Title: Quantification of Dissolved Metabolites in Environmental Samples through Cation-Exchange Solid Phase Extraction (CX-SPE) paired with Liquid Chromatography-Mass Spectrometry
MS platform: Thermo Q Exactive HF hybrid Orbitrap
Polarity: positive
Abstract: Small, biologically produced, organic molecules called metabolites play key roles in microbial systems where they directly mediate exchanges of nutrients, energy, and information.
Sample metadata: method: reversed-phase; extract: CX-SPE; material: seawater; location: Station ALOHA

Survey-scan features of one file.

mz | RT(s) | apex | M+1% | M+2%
270.798 | 40 | 7.9e5 | - | -
254.824 | 40 | 6.9e5 | - | -
330.753 | 40 | 6.4e5 | - | -
288.769 | 40 | 6.4e5 | - | -
274.792 | 40 | 5.8e5 | - | -
112.896 | 40 | 4.0e6 | - | -
183.965 | 40 | 8.9e5 | - | -
435.105 | 40 | 8.2e5 | - | -
236.072 | 41 | 1.9e6 | 9 | -
252.046 | 41 | 1.3e6 | 10 | 6
216.923 | 41 | 7.7e5 | - | -
232.897 | 41 | 7.3e5 | - | -
174.011 | 41 | 5.3e5 | - | -
157.074 | 41 | 3.9e6 | 6 | -
111.069 | 41 | 1.0e6 | - | -
133.983 | 41 | 7.6e5 | - | -
156.077 | 41 | 6.6e5 | - | -
165.925 | 41 | 5.6e5 | - | -
266.877 | 41 | 1.0e6 | - | -
250.903 | 41 | 7.5e5 | - | -
367.829 | 41 | 6.3e5 | - | -
107.967 | 42 | 6.4e6 | - | -
293.896 | 42 | 4.1e6 | - | -
139.915 | 42 | 3.7e6 | - | -
122.081 | 42 | 3.4e6 | 4 | -
277.922 | 42 | 2.5e6 | - | -
208.918 | 42 | 2.4e6 | - | -
192.944 | 42 | 2.4e6 | - | -
378.874 | 42 | 2.4e6 | - | -
309.870 | 42 | 2.4e6 | - | -
394.848 | 42 | 1.9e6 | - | -
231.116 | 42 | 1.9e6 | 11 | -
362.900 | 42 | 1.2e6 | - | -
224.892 | 42 | 1.2e6 | - | -
479.825 | 42 | 1.0e6 | - | -
463.851 | 42 | 9.9e5 | - | -
410.821 | 42 | 7.4e5 | - | -
436.832 | 42 | 7.0e5 | - | -
325.844 | 42 | 6.2e5 | - | -
141.913 | 42 | 5.3e5 | - | -
123.115 | 42 | 1.7e7 | 5 | -
377.146 | 42 | 6.8e6 | - | -
169.072 | 42 | 5.2e6 | 5 | 4
122.108 | 42 | 3.9e6 | - | -
121.032 | 42 | 3.1e6 | 5 | 4
130.050 | 42 | 2.1e6 | 5 | -
147.076 | 42 | 2.1e6 | 4 | -
393.120 | 42 | 2.1e6 | - | -
104.071 | 42 | 1.9e6 | - | -
93.074 | 42 | 1.8e6 | - | -
462.123 | 42 | 1.7e6 | - | -
151.062 | 42 | 1.5e6 | - | -
159.076 | 42 | 1.3e6 | - | -
478.097 | 42 | 1.1e6 | - | -
166.053 | 42 | 9.6e5 | - | -
176.103 | 42 | 7.8e5 | - | -
120.066 | 42 | 7.1e5 | - | -
547.101 | 42 | 6.0e5 | - | -
563.075 | 42 | 5.9e5 | - | -
191.054 | 42 | 5.7e5 | - | -
196.060 | 42 | 5.6e5 | - | -
106.087 | 42 | 4.6e6 | 3 | -
148.060 | 42 | 2.4e6 | 6 | -
160.097 | 42 | 2.1e6 | 6 | -
178.107 | 42 | 2.0e6 | 7 | -
148.097 | 42 | 1.7e6 | 6 | 22
203.103 | 42 | 1.1e6 | - | -
164.092 | 42 | 1.0e6 | - | -
129.066 | 42 | 1.0e6 | - | -
371.187 | 42 | 9.9e5 | - | -
130.047 | 42 | 9.3e5 | 11 | -
161.092 | 42 | 8.7e5 | - | -
376.142 | 42 | 8.4e5 | - | -
117.066 | 42 | 7.5e5 | - | -
202.107 | 42 | 7.3e5 | - | -
176.092 | 42 | 6.6e5 | - | -
146.081 | 42 | 6.6e5 | - | -
162.076 | 42 | 6.1e5 | - | -
252.144 | 42 | 5.3e5 | - | -
206.102 | 42 | 5.3e5 | - | -
229.082 | 42 | 5.2e5 | - | -
135.047 | 43 | 2.0e7 | 5 | 4
116.071 | 43 | 1.0e7 | 5 | -
372.190 | 43 | 8.1e6 | - | -
150.112 | 43 | 5.5e6 | 6 | -
162.112 | 43 | 3.6e6 | 6 | -
132.077 | 43 | 3.3e6 | 5 | 24
121.102 | 43 | 8.8e5 | - | -
208.118 | 43 | 6.1e5 | - | -
124.100 | 43 | 8.1e7 | 0 | -
118.086 | 43 | 2.4e7 | 5 | -
102.092 | 43 | 2.6e6 | - | -
93.022 | 43 | 1.3e6 | - | -
136.022 | 43 | 5.9e5 | - | -
199.169 | 43 | 8.6e6 | 3 | -
193.155 | 43 | 2.3e6 | 8 | -
353.056 | 43 | 1.5e6 | 13 | -
274.122 | 43 | 7.2e5 | - | -
142.976 | 43 | 6.9e5 | - | -
184.003 | 44 | 2.6e6 | - | -
